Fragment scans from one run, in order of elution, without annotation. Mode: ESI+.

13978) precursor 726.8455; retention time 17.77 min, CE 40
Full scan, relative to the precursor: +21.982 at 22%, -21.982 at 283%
large (above 10% of base peak)	198.9531 / 356.8921 / 374.9066 / 392.9152
small (below 10%)	50.9866 / 198.9321 / 258.9200 / 276.9265 / 522.3209 / 550.8682 / 632.8504

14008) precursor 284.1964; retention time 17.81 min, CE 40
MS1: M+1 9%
large (above 10% of base peak)	55.0019 / 75.9145 / 108.9777 / 169.8684 / 230.9720 / 230.9929 / 239.1393

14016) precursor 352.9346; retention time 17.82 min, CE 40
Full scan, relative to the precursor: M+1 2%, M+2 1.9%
large (above 10% of base peak)	98.9840 / 158.9605 / 176.9711

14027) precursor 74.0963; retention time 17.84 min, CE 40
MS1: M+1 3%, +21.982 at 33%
large (above 10% of base peak)	74.0963
small (below 10%)	51.9231

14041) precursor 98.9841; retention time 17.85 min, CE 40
large (above 10% of base peak)	98.9840
small (below 10%)	50.9860 / 71.0491 / 81.0695 / 82.0284 / 82.0650 / 84.0804

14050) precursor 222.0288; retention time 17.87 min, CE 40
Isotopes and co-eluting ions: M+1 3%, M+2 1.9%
large (above 10% of base peak)	52.3004 / 58.8017 / 64.5476 / 74.3791 / 83.4150 / 88.7215 / 91.7792 / 119.0492 / 216.4049

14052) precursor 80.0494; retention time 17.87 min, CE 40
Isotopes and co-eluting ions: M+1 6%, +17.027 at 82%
large (above 10% of base peak)	80.0493
small (below 10%)	53.0387

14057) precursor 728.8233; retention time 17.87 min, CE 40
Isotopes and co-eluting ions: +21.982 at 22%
large (above 10% of base peak)	158.9604 / 176.9710 / 358.8832 / 376.8926 / 394.8942 / 552.8502
small (below 10%)	98.9839 / 232.1326 / 278.9143 / 280.8942 / 340.8712

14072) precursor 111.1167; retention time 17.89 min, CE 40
large (above 10% of base peak)	70.0650
small (below 10%)	69.0698

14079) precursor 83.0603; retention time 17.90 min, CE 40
large (above 10% of base peak)	55.0544 / 83.0602

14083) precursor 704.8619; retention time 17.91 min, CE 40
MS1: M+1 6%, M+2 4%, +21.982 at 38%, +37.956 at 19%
large (above 10% of base peak)	158.9603 / 176.9710 / 352.9348
small (below 10%)	98.9840

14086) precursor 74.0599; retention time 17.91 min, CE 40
large (above 10% of base peak)	74.0599
small (below 10%)	57.0701

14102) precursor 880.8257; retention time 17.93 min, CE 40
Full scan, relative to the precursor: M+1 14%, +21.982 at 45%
large (above 10% of base peak)	158.9605 / 176.9712 / 352.9348
small (below 10%)	98.9842 / 304.2809

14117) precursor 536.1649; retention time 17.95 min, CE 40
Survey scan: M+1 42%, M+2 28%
large (above 10% of base peak)	73.0466 / 91.0571 / 149.0448 / 167.0548 / 201.9713 / 266.9970 / 281.0505 / 283.0304 / 299.0612 / 344.9756 / 359.9238 / 415.0347 / 503.1074
small (below 10%)	57.9951 / 225.0409 / 304.2677 / 359.0316

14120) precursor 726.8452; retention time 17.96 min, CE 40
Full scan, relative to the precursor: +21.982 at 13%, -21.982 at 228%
large (above 10% of base peak)	198.9530 / 356.8918 / 374.9081 / 392.9151 / 550.8676
small (below 10%)	111.0352 / 198.9730 / 228.8785 / 228.9013 / 276.9265 / 304.2719 / 304.3044

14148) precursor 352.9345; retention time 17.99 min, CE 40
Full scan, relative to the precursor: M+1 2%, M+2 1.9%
large (above 10% of base peak)	98.9840 / 158.9605 / 176.9710

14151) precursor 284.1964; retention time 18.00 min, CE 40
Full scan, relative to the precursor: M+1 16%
large (above 10% of base peak)	87.9369 / 142.9129 / 232.8198 / 239.1388

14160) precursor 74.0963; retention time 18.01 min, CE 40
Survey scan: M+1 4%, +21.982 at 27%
large (above 10% of base peak)	74.0599 / 74.0963

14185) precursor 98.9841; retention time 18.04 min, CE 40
large (above 10% of base peak)	98.9840
small (below 10%)	53.0386 / 70.0644 / 71.0489 / 79.0540 / 81.0695 / 82.0286 / 82.0648 / 84.0807

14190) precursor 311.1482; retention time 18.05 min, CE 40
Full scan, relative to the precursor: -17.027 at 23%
large (above 10% of base peak)	210.0534 / 211.0382 / 238.0587 / 239.0341 / 239.0794 / 260.0768 / 266.0904
small (below 10%)	304.2791

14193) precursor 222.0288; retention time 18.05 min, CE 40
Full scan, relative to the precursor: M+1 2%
large (above 10% of base peak)	79.9399 / 119.0488 / 135.0440 / 163.0381 / 178.1221

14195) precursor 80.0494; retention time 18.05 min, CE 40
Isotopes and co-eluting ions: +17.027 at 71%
large (above 10% of base peak)	80.0493
small (below 10%)	60.9150

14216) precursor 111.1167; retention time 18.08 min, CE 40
large (above 10% of base peak)	69.0698 / 70.0651
small (below 10%)	96.0678

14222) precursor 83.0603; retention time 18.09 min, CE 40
large (above 10% of base peak)	55.0543 / 83.0602

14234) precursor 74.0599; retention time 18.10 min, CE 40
large (above 10% of base peak)	74.0599
small (below 10%)	71.8828

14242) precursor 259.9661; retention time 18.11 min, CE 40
large (above 10% of base peak)	236.9499
small (below 10%)	218.9391

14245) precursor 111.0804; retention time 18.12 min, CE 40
large (above 10% of base peak)	69.0697 / 70.0650
small (below 10%)	55.0544

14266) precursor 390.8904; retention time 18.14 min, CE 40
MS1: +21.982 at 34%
large (above 10% of base peak)	86.0373 / 149.0228 / 164.2114 / 174.9875 / 214.9270 / 304.2645 / 304.3013 / 308.0922 / 335.1707 / 368.6642

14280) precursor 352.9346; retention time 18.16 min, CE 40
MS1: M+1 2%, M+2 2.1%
large (above 10% of base peak)	98.9840 / 158.9605 / 176.9711

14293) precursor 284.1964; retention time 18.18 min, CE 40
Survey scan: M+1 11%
large (above 10% of base peak)	88.0757 / 100.8595 / 193.1333 / 239.1388

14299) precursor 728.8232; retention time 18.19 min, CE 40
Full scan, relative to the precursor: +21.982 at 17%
large (above 10% of base peak)	158.9607 / 176.9711 / 358.8823 / 376.8924 / 394.8967 / 552.8508
small (below 10%)	98.9839 / 298.9033 / 340.8717 / 412.9051

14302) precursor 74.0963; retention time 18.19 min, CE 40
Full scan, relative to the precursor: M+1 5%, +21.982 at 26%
large (above 10% of base peak)	74.0600 / 74.0963

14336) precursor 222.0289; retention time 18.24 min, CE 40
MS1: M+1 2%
large (above 10% of base peak)	89.9894 / 90.9886 / 107.9674 / 119.0487 / 135.0439 / 155.2043 / 178.1226

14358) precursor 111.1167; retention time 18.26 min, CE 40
large (above 10% of base peak)	69.0698 / 70.0650
small (below 10%)	55.0543 / 96.0680

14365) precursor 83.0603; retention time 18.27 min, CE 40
large (above 10% of base peak)	55.0543 / 83.0602
small (below 10%)	72.8154 / 78.4296

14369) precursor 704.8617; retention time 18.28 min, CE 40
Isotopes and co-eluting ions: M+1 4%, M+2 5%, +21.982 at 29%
large (above 10% of base peak)	158.9603 / 176.9710 / 352.9345
small (below 10%)	98.9840

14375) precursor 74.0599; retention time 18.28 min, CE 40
large (above 10% of base peak)	74.0963
small (below 10%)	74.0599

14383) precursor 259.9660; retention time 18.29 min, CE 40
large (above 10% of base peak)	236.9500
small (below 10%)	218.9391

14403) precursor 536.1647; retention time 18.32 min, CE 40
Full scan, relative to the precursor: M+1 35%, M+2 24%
large (above 10% of base peak)	73.0467 / 91.0575 / 149.0446 / 167.0556 / 201.9706 / 281.0515 / 283.0296 / 299.0609 / 344.9761 / 359.9234 / 415.0348 / 503.1108
small (below 10%)	202.9664 / 205.1068 / 225.0433 / 234.1349 / 266.9999 / 360.9217 / 387.6565 / 520.2208

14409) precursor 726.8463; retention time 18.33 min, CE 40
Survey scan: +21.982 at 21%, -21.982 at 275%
large (above 10% of base peak)	198.9529 / 304.2788 / 356.8918 / 374.9070 / 392.9142 / 550.8681
small (below 10%)	83.0191 / 115.9518 / 150.0786 / 234.9630 / 276.9267 / 296.9187 / 321.0463 / 661.6664

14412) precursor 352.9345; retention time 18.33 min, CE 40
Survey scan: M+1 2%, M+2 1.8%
large (above 10% of base peak)	98.9840 / 158.9605 / 176.9711

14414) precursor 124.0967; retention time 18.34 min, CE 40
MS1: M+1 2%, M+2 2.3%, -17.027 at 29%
large (above 10% of base peak)	83.0603 / 96.0441 / 96.0805 / 107.0602

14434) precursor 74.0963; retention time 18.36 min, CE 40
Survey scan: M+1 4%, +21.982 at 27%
large (above 10% of base peak)	74.0599 / 74.0963

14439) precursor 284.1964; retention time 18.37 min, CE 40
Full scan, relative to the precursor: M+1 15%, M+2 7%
large (above 10% of base peak)	193.1335 / 239.1378 / 254.1700

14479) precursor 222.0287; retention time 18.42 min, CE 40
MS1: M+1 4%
large (above 10% of base peak)	58.0653 / 91.0537 / 116.9766 / 117.1600 / 135.0436 / 163.0391 / 163.0648 / 164.1540 / 178.1231

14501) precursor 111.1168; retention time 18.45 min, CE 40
large (above 10% of base peak)	69.0699 / 70.0651
small (below 10%)	55.0543 / 96.0684

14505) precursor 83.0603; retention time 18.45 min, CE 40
large (above 10% of base peak)	55.0544 / 83.0603
small (below 10%)	59.9650

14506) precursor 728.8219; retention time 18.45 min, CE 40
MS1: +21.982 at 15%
large (above 10% of base peak)	158.9606 / 176.9713 / 358.8837 / 376.8926 / 394.8987 / 552.8513
small (below 10%)	98.9839 / 280.8945 / 340.8709

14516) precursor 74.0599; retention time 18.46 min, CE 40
large (above 10% of base peak)	74.0599
small (below 10%)	57.0337

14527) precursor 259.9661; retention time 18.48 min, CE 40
large (above 10% of base peak)	236.9501
small (below 10%)	218.9398

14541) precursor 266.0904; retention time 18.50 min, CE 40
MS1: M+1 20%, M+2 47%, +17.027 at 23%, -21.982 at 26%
large (above 10% of base peak)	173.9928 / 197.0458 / 238.0604 / 239.0799
small (below 10%)	80.0335 / 85.1085 / 142.0038 / 159.0061 / 184.0370 / 185.0220

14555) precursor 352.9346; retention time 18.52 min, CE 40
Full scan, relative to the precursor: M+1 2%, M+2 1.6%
large (above 10% of base peak)	98.9840 / 158.9605 / 176.9711

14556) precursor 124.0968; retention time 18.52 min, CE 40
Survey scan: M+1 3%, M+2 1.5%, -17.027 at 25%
large (above 10% of base peak)	83.0602 / 89.0593 / 96.0808 / 99.9959 / 107.0598

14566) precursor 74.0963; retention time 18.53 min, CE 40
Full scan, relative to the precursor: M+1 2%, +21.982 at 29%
large (above 10% of base peak)	74.0963
small (below 10%)	57.0701

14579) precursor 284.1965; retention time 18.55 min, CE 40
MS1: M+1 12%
large (above 10% of base peak)	57.0700 / 230.9593 / 230.9814 / 239.1401 / 243.0727

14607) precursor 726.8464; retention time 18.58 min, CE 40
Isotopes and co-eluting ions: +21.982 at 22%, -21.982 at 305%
large (above 10% of base peak)	198.9531 / 356.8928 / 374.9074 / 392.9133 / 550.8680
small (below 10%)	152.1226 / 160.1650 / 234.9621 / 276.9277

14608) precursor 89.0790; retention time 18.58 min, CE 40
large (above 10% of base peak)	71.0683 / 72.0443 / 72.0808 / 89.0788
small (below 10%)	55.0544

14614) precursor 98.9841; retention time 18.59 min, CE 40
large (above 10% of base peak)	98.9840
small (below 10%)	71.0491 / 81.0695 / 82.0286 / 82.0651 / 84.0808

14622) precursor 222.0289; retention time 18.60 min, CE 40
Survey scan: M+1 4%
large (above 10% of base peak)	54.9207 / 76.0461 / 84.9047 / 119.0488 / 160.2008

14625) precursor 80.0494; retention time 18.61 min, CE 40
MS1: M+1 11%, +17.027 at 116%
large (above 10% of base peak)	80.0493
small (below 10%)	53.0387

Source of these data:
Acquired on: Thermo Q Exactive HF-X Orbitrap
Run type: pooled QC
Method: data-dependent MS/MS, positive mode
Sample: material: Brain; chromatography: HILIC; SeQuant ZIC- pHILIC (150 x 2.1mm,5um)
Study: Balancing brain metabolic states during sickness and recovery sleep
